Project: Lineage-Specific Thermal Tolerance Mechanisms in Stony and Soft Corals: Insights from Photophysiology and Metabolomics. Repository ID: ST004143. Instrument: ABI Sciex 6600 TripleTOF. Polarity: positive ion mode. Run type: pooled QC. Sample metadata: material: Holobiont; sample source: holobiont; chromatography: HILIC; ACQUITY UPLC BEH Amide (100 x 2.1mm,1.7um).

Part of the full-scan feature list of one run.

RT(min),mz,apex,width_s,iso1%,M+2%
2.70,574.326,4.0e6,3,-,-
2.70,318.300,3.7e6,6,-,-
2.70,595.247,3.5e6,3,-,-
2.70,615.498,3.2e6,5,-,-
2.70,971.512,2.8e6,5,-,-
2.70,593.456,2.7e6,4,-,-
2.70,684.541,2.4e6,3,-,-
2.70,404.167,2.3e6,23,-,-
2.70,690.370,2.3e6,14,-,-
2.70,601.263,2.1e6,3,-,-
2.70,351.253,2.0e6,7,-,-
2.70,716.548,1.6e6,15,-,-
2.70,307.227,1.5e6,4,-,-
2.70,762.588,1.5e6,5,-,-
2.70,277.228,1.4e6,3,-,-
2.70,790.619,1.4e6,7,-,-
2.70,261.221,1.4e6,4,-,-
2.70,678.531,1.2e6,9,-,-
2.70,754.655,1.2e6,5,-,-
2.71,666.531,7.9e6,7,44,-
2.71,518.421,6.9e6,3,34,-
2.71,379.209,5.7e6,3,-,-
2.71,549.178,3.9e6,3,46,-
2.71,608.190,3.1e6,4,-,-
2.71,585.451,3.0e6,5,-,-
2.71,926.583,2.4e6,5,45,-
2.71,930.614,2.3e6,3,-,-
2.71,704.547,1.9e6,13,-,-
2.71,635.439,1.8e6,3,-,-
2.71,225.113,1.7e6,8,-,-
2.71,935.569,1.5e6,3,-,-
2.71,251.103,1.5e6,11,-,-
2.71,213.113,1.5e6,19,-,-
2.71,230.140,1.4e6,26,-,-
2.71,161.107,1.2e6,18,-,-
2.71,652.457,1.2e6,4,-,-
2.71,98.060,1.1e6,22,-,-
2.71,137.107,1.1e6,17,-,-
2.71,127.073,1.1e6,18,-,-
2.72,378.321,1.5e7,3,23,-
